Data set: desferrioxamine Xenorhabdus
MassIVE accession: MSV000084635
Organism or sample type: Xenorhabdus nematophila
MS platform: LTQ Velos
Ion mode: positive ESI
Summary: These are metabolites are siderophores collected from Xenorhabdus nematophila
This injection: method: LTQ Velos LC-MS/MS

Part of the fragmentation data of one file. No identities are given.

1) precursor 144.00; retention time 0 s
mz: 117.021 126.979
rel_int: 100 17

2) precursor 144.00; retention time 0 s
mz: 117.026 126.971
rel_int: 100 17

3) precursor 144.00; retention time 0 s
mz: 117.027 126.971 143.997
rel_int: 81 14 100

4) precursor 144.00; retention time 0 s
mz: 117.028 126.986 143.997
rel_int: 81 14 100

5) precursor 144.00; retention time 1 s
mz: 117.022 126.983
rel_int: 100 17

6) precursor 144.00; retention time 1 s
mz: 117.022 126.983
rel_int: 100 17

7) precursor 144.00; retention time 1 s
mz: 117.022 126.987
rel_int: 100 17

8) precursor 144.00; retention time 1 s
mz: 117.028 126.992
rel_int: 100 17

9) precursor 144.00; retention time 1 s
mz: 117.010 126.987
rel_int: 100 16

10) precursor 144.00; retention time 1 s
mz: 117.014 126.985
rel_int: 100 17

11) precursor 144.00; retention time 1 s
mz: 117.014 126.981
rel_int: 100 17

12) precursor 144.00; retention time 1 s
mz: 117.020 126.988 144.003
rel_int: 92 16 100

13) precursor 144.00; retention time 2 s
mz: 117.020 126.988 144.003
rel_int: 92 16 100

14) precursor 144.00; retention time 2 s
mz: 117.020 126.988 144.003
rel_int: 92 16 100

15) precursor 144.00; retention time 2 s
mz: 117.019 126.988 144.002
rel_int: 99 17 100

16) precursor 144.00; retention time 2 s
mz: 117.022 126.988 144.001
rel_int: 99 17 100

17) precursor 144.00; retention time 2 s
mz: 117.022 126.988 144.001
rel_int: 99 17 100

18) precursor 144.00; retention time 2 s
mz: 117.022 126.984 144.002
rel_int: 100 17 100

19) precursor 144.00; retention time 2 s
mz: 117.021 126.984 128.058
rel_int: 100 16 3

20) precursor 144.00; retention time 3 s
mz: 117.021 126.984 128.072 144.003
rel_int: 98 15 3 100

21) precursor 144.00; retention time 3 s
mz: 117.021 126.984 128.072 144.003
rel_int: 98 15 3 100

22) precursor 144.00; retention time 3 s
mz: 117.021 126.984 128.073 144.004
rel_int: 98 15 3 100

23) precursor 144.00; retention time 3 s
mz: 117.021 126.984 128.073 144.003
rel_int: 99 15 3 100

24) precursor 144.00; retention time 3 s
mz: 117.022 126.977 127.996
rel_int: 100 15 3

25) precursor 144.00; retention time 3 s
mz: 117.022 126.977 127.992
rel_int: 100 15 4

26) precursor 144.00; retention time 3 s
mz: 117.017 126.976 128.069
rel_int: 100 15 3

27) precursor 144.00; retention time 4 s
mz: 117.017 126.982 127.992
rel_int: 100 15 3

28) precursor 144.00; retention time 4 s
mz: 117.025 126.986 144.000
rel_int: 100 15 96

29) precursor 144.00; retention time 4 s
mz: 117.024 126.985 144.002
rel_int: 100 15 97

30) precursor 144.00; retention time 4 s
mz: 117.016 126.978 143.999
rel_int: 100 14 93

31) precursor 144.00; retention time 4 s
mz: 117.016 126.978 143.999
rel_int: 100 14 93

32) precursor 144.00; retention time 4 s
mz: 117.016 126.978 143.999
rel_int: 100 14 93

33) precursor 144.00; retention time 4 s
mz: 117.016 126.978 143.999
rel_int: 100 14 93

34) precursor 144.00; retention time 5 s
mz: 117.008 126.980 143.999
rel_int: 100 15 89

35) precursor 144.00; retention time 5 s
mz: 117.009 126.986 143.997
rel_int: 100 15 96

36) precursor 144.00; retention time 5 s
mz: 117.008 126.983 127.966 143.996
rel_int: 100 16 3 98

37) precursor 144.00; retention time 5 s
mz: 117.007 126.982 127.966
rel_int: 100 15 3

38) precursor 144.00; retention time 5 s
mz: 117.007 126.982 127.966
rel_int: 100 15 3

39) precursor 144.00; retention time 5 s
mz: 117.004 126.982 143.998
rel_int: 97 13 100

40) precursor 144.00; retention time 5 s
mz: 116.999 127.058 144.001
rel_int: 98 12 100

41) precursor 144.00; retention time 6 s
mz: 116.997 127.065 143.999
rel_int: 95 12 100

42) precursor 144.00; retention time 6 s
mz: 116.995 126.985 127.989
rel_int: 100 13 3

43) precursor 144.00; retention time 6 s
mz: 116.993 127.066 127.991 144.003
rel_int: 92 11 3 100

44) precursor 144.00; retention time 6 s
mz: 116.998 126.979
rel_int: 100 11

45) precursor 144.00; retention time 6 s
mz: 116.990 127.081
rel_int: 100 13

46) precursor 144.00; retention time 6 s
mz: 116.993 127.004
rel_int: 100 12

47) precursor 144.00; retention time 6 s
mz: 116.997 127.009
rel_int: 100 13

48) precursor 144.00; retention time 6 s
mz: 116.995 127.000 143.997
rel_int: 88 12 100

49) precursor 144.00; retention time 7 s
mz: 116.995 127.000 143.996
rel_int: 89 12 100

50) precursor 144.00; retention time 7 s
mz: 116.996 126.998 143.997
rel_int: 87 13 100

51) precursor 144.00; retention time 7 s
mz: 116.999 126.998 143.999
rel_int: 87 12 100

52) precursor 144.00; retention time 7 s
mz: 117.004 126.998 144.000
rel_int: 88 12 100

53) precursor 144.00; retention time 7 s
mz: 117.002 127.005 144.001
rel_int: 86 12 100

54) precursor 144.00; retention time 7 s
mz: 116.998 127.000 144.000
rel_int: 89 12 100

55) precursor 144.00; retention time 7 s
mz: 117.003 126.994
rel_int: 100 13

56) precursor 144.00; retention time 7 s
mz: 117.002 126.988
rel_int: 100 13

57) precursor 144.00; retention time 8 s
mz: 117.002 126.992
rel_int: 100 12

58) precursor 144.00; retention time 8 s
mz: 117.001 126.995
rel_int: 100 13

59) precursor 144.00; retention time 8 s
mz: 117.000 126.994
rel_int: 100 13

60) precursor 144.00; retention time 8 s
mz: 117.003 126.998 144.001
rel_int: 83 11 100
